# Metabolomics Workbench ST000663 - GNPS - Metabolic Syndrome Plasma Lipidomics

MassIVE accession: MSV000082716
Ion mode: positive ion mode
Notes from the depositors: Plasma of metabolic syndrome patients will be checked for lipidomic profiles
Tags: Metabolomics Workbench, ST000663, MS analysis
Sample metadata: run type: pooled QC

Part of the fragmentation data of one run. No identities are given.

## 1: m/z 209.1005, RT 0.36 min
         m/z  intensidade
=========================
     59.0574           15
     65.0345            4
     87.0393           22
     89.0543           11
    103.0333           53
    103.0741           10
    121.0237            5
    149.0140           40
    149.0492           15
    163.0869          100
    191.0566           33
    191.0749           17
    191.0847            7
    191.1167            7

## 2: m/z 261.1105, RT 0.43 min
         m/z  intensidade
=========================
     98.9767          100
     99.9793           26
    100.9557            4
    125.0992            4
    140.0011            4
    140.0081           13
    141.0110           18
    159.0023           48
    159.9639           14
    159.9985           33
    168.0908           10
    201.0332           16
    201.0642           21
    243.0991           18

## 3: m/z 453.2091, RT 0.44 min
         m/z  intensidade
=========================
    244.9753            4
    348.9002           10
    453.2048          100

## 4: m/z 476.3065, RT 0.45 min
         m/z  intensidade
=========================
     89.0606           12
    133.0841           19
    177.1134            2
    221.1396            4
    353.2117            2
    360.1631            7
    415.2844           23
    423.1737           18
    441.1433           11
    459.2726           53
    459.3031            8
    476.3119          100

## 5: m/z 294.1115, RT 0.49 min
         m/z  intensidade
=========================
    103.0552           27
    115.0368            4
    115.0540            3
    117.0708            5
    157.0486           25
    161.0943            6
    165.0743            2
    203.0909            9
    206.0965            5
    221.1178            3
    234.0894           26
    259.1234            3
    276.1024           60
    277.1247           12
    294.1115          100

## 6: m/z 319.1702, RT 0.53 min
         m/z  intensidade
=========================
     91.0525            3
    115.0544           11
    117.0663            3
    131.0832            6
    143.0842            3
    145.0649           36
    155.0864            7
    159.0875            2
    172.9425            4
    173.0946            5
    183.0851            2
    201.0901           32
    203.1003            3
    213.1001            2
    214.9540           17
    214.9998            4
    229.1002            4
    231.1195            4
    232.9634            5
    240.9862            4
    241.1389            3
    242.1163            3
    243.1088            2
    256.9666            4
    258.1338            4
    258.9644            7
    258.9973            5
    259.0863            2
    273.1570            4
    275.0192            3
    277.1631            2
    301.1618           12
    301.1894            7
    301.2184            3
    302.1491            8
    319.1687          100

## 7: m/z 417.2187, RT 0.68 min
         m/z  intensidade
=========================
    117.0673            3
    119.0856           82
    120.0883           51
    121.0930           14
    130.8874            3
    135.0830            7
    137.0878            2
    283.1431            7
    417.2174          100

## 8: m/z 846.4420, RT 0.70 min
         m/z  intensidade
=========================
    119.0859           11
    135.0803            3
    281.1381            7
    415.2108          100
    432.2374           43
    846.4395           16

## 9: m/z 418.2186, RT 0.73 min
         m/z  intensidade
=========================
    119.0859           40
    119.0947           15
    120.0905           60
    121.0978            3
    256.9663            9
    418.2213          100

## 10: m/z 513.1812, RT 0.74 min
         m/z  intensidade
=========================
    124.9915            5
    185.0115            4
    233.0457            6
    251.0579            3
    259.0630            2
    271.9594            1
    277.0756            2
    295.0938            1
    307.0862            1
    313.9732            1
    319.0841            2
    379.1079           11
    391.0389            1
    453.1564           29
    471.1712            6
    478.1106            1
    496.1113            2
    513.1785          100

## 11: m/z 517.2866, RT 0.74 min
         m/z  intensidade
=========================
     60.0465            5
     86.0600            3
    102.1288           68
    103.0876           40
    103.1320           21
    119.0832            6
    120.0862            4
    135.0786            4
    281.1406            4
    415.2119           19
    517.2895          100

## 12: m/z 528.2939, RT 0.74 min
         m/z  intensidade
=========================
    113.0731            5
    114.0924            5
    114.1031            9
    119.0868           56
    135.0809           20
    281.1501           12
    397.2099            4
    415.2114          100
    422.2248            4
    423.9520            5
    468.1299           15
    468.1772            8
    528.2948           88

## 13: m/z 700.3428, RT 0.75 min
         m/z  intensidade
=========================
    119.0895            8
    201.0547            3
    285.2231            4
    286.1474          100
    286.1892            4
    415.2268           31
    431.7786            5
    432.2266            4
    438.2087            7
    638.1399            6
    640.0416           15
    700.3480           12

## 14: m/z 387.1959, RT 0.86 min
         m/z  intensidade
=========================
     83.0512           13
     88.1141            4
    134.9262           10
    147.1155            7
    175.0169           24
    176.9733            8
    196.9627            3
    206.9318            3
    224.9398           13
    227.0381            3
    231.0746            5
    238.9735           32
    239.0113            7
    256.9838            5
    264.9541           16
    266.9779           28
    275.0648           17
    282.9636           17
    283.0126           13
    298.7924            8
    312.9515            6
    313.1206           14
    314.1230           59
    327.0132            4
    327.0751           12
    327.0987           12
    327.1586           10
    330.0727            8
    331.1283           97
    333.1928            8
    341.1564            8
    342.9653            4
    369.2827            9
    370.1290           20
    370.1859           80
    387.1948          100

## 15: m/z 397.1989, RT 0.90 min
         m/z  intensidade
=========================
    101.0605            8
    111.0423            4
    113.1395            4
    119.0869           54
    130.8917            5
    133.0634            3
    149.0222           39
    150.0264           27
    216.9458           21
    216.9586            4
    234.8913           13
    234.9682            4
    256.9666          100
    262.1535            9
    273.0075            9
    274.9441            9
    274.9616            7
    274.9743           28
    274.9876            5
    276.9145            7
    276.9532            9
    294.9420            7
    317.0276           10
    334.9859           23
    337.0219           23
    337.2001            8
    354.9999           50
    355.2002            5
    380.1902           16
    380.2231           27

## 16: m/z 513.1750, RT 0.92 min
         m/z  intensidade
=========================
     98.9753            3
    189.0266            2
    215.0357            3
    229.0588            2
    233.0465            4
    245.0378            4
    259.0629            6
    275.0573            2
    277.0801            2
    288.8749            3
    289.0776            5
    302.9149            3
    319.0867            8
    327.1979            5
    330.8477            2
    330.8845            4
    379.1038           13
    390.9119            3
    406.8395            1
    408.8802            1
    408.9045            2
    408.9773            4
    410.9061            1
    442.8832            2
    451.0991            3
    453.1589           49
    457.1763            3
    471.1641            2
    478.1114            2
    513.1792          100

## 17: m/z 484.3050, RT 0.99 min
         m/z  intensidade
=========================
     88.0769            3
     88.1132           54
    100.1134            3
    251.1317            3
    259.9795            2
    269.2171            2
    284.1748            2
    285.1773            2
    291.2364            3
    326.9703            2
    355.2026            4
    367.2892            3
    389.3441            5
    395.3235            3
    403.3610            8
    411.2665            4
    413.3393            6
    415.0351            4
    431.0765            2
    431.3525           11
    449.3609           11
    467.2232            2
    467.2781            4
    467.3635            6
    467.3875            4
    484.3053          100

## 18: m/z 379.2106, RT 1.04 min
         m/z  intensidade
=========================
     98.9725            6
     98.9807            4
    149.0212            6
    154.9345            7
    172.9383           18
    196.9395           16
    196.9481            6
    214.9535          100
    232.9661           32
    256.9635           52
    256.9957            6
    258.9383            6
    258.9507           19
    258.9705           16
    274.9779           35
    275.0077           16
    276.9542            3
    276.9759           25
    318.9526           14
    319.0018           21
    337.0061           15

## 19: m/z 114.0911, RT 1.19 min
         m/z  intensidade
=========================
     55.0577            5
     79.0565            6
    114.0934          100

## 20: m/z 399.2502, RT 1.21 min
         m/z  intensidade
=========================
    119.0831           10
    120.0895            8
    134.0669            3
    134.1066            3
    135.0849            2
    173.0420            7
    173.0936            4
    180.9819            2
    199.0703           21
    207.0939            5
    234.9942            5
    256.9653            7
    264.1366            4
    265.1300           16
    274.9721            6
    278.9296            3
    287.1070            4
    296.9572            5
    299.1595           36
    336.9907            3
    338.9711           49
    356.9793           16
    381.1513            5
    399.2466          100

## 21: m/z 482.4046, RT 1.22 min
         m/z  intensidade
=========================
     89.0613           10
    133.0867           15
    141.0898            3
    177.1108           15
    184.0724           76
    207.0325            7
    217.1587            3
    223.0605           17
    225.0416            4
    225.0591            3
    256.9556            3
    267.0048            4
    281.0514           43
    281.0814            3
    283.0603            5
    283.1732           51
    283.1980            6
    297.0821           10
    299.0624           22
    341.0242            3
    355.0732           25
    379.9935            5
    415.0647            4
    419.3499            5
    422.0028            4
    429.0986           22
    429.1165            7
    429.3459           12
    441.3355            5
    447.0972            9
    447.3627            7
    464.3131           13
    465.1192           26
    465.3497           11
    465.3772           25
    482.4031          100

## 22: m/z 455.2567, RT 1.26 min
         m/z  intensidade
=========================
     59.0621           77
    149.0249           10
    186.9217            9
    201.0066            3
    274.9351           11
    395.0460            4
    404.0307           28
    455.2574          100

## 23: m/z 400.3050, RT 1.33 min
         m/z  intensidade
=========================
     57.0734            4
     59.0623            9
     88.1124           50
     89.0626           14
     91.0549            4
    121.0637           29
    133.0649           33
    147.0771            5
    149.0263            6
    165.0906           11
    199.0830           14
    200.0738            6
    207.1004            4
    209.1181            4
    232.0136            9
    233.1975            4
    234.8794            4
    249.1156           34
    271.1555          100
    300.1681           25
    339.9750           18
    383.2074            5
    383.2814           87
    400.3102           80

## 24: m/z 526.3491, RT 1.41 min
         m/z  intensidade
=========================
    104.1073            4
    161.0175            2
    287.2575            2
    327.2055            3
    337.2693            3
    343.2724            2
    385.2715           12
    423.2453            3
    467.2728           48
    508.2816           13
    526.3441          100

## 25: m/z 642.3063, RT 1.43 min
         m/z  intensidade
=========================
    104.1058            3
    104.1166            1
    162.9413            3
    479.1983           24
    526.2533            6
    526.2776            3
    582.2679           29
    582.2934           23
    593.4905            9
    598.2879           16
    642.2979          100

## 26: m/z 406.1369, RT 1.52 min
         m/z  intensidade
=========================
    149.0445           22
    167.0551           10
    191.0006            4
    207.0326           57
    209.0113            8
    223.0637          100
    225.0425           31
    265.0209            7
    267.0007            5
    281.0518           63
    297.0826           48
    299.0609           12
    355.0695           10
    371.1019            8
    389.1119           45

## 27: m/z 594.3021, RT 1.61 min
         m/z  intensidade
=========================
    104.1066            3
    161.0932            1
    162.9477            2
    184.0743           10
    282.0627            1
    355.0618            1
    367.8644            2
    414.9569            1
    419.1880            5
    419.2097            2
    429.9724            2
    431.1811            2
    449.1945            1
    471.8871            1
    471.9745            2
    475.2043            6
    475.2187            1
    478.2614            7
    534.2839           11
    534.3185            2
    559.1516            3
    594.3090          100

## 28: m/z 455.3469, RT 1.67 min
         m/z  intensidade
=========================
     59.0623           10
     59.0712            8
    129.1031            4
    149.0202            5
    455.3508          100

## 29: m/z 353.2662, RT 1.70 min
         m/z  intensidade
=========================
    293.1796          100
    311.1876           35
    311.2082           27

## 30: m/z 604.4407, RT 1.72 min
         m/z  intensidade
=========================
     85.1007            1
     89.0593            1
    133.0871            9
    177.1161            3
    221.1376            3
    261.2188           15
    317.8825            7
    447.2569            6
    544.3306            9
    587.3655            5
    587.4014           16
    587.4213           24
    604.4365          100

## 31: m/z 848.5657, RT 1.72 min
         m/z  intensidade
=========================
    104.1067            8
    502.3421            7
    518.3214          100
    520.3270            3
    594.3088            3
    788.5024           24
    788.5355           21
    848.5692           64

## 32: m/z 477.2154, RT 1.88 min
         m/z  intensidade
=========================
    117.0128            5
    165.0302           11
    183.0411           53
    214.9560            8
    229.0024           44
    234.8904            8
    256.9665            4
    294.9530           11
    295.0003            7
    313.1446            5
    356.9234            5
    357.0074            7
    363.3029           10
    372.9395           27
    379.1136           21
    398.8488            8
    416.9237           13
    416.9966            8
    417.1631           26
    434.9572            8
    435.1649          100
    460.2609            6
    460.2806           17
    477.2128           60

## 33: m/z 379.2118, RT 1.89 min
         m/z  intensidade
=========================
     98.9756            4
    149.0307            5
    172.9470            7
    214.9533           31
    232.9601            4
    256.9688           20
    256.9869           10
    258.9454            7
    258.9645           15
    259.1112            3
    275.0087           15
    276.9628           12
    319.0122            5
    319.1977          100
    337.1997           31

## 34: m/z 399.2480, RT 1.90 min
         m/z  intensidade
=========================
    199.0732            9
    214.9603            5
    256.9598           21
    276.9475           11
    299.1612            8
    338.9628           12
    356.9860            4
    399.2532          100

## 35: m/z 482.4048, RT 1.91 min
         m/z  intensidade
=========================
     60.0860            3
     89.0589           14
    104.1058            5
    133.0842           20
    177.1066            9
    184.0690           12
    197.0789            5
    220.1260            8
    225.0597            5
    235.1483           17
    237.1671            7
    283.0398            3
    283.1767           66
    319.1874            8
    331.1508           14
    341.2962           14
    343.0388            4
    373.1143            9
    465.1332           10
    465.2217           21
    465.3468           15
    465.3698           19
    482.4044          100

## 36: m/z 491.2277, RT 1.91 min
         m/z  intensidade
=========================
    147.0200            4
    223.1319            6
    229.0065            8
    435.1655          100
    491.2229           25

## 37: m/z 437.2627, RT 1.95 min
         m/z  intensidade
=========================
     59.0628           11
    256.9642          100
    274.9738           26
    316.9850           18
    319.1937           41
    334.9941            4
    337.2144            7
    377.0056            4
    377.0476            7
    437.2612           19

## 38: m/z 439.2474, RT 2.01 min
         m/z  intensidade
=========================
    107.0852           11
    135.0798           22
    144.0935            6
    207.0979            8
    214.9549           10
    232.9631            4
    256.9503            5
    256.9633            5
    256.9955           19
    258.9472            8
    258.9745           10
    263.1225           15
    274.9776            8
    319.1939          100
    337.2076           36
    376.9510            6
    379.0158            9
    379.2178            6
    379.2341           14
    439.2460           72

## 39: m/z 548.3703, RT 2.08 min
         m/z  intensidade
=========================
     86.0977            2
     88.1149            1
    104.1085            7
    119.0855           11
    133.0585            1
    162.9434            1
    166.0618            2
    184.0742           17
    217.1273            2
    217.1436            1
    235.1478            1
    243.1113            2
    251.1463            2
    263.1263            3
    268.2272            1
    309.2147            2
    324.2832            1
    365.3056            1
    397.1925            2
    407.3194            2
    411.1773            3
    425.8853            1
    451.3591            4
    488.3214            2
    489.2421            3
    492.2770            4
    510.3344            1
    530.3528            4
    530.3746            2
    531.1547            2
    531.2765           29
    531.3229            2
    548.3685          100

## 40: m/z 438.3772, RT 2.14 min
         m/z  intensidade
=========================
     88.1141            3
     89.0603           17
    125.0957            4
    127.1103            4
    133.0855           26
    149.0222            9
    151.0956            5
    177.1139            8
    193.0881            4
    229.9205            5
    229.9675            7
    239.1493           89
    255.9879            4
    256.9673           13
    257.9676           10
    257.9845            3
    266.2843           18
    272.0105            5
    274.9753            4
    275.9814            3
    284.2947            9
    316.9867            7
    403.2425            7
    420.2902            8
    420.3394            3
    421.1587            5
    421.2629            3
    421.3243            4
    421.3526           48
    438.3814          100
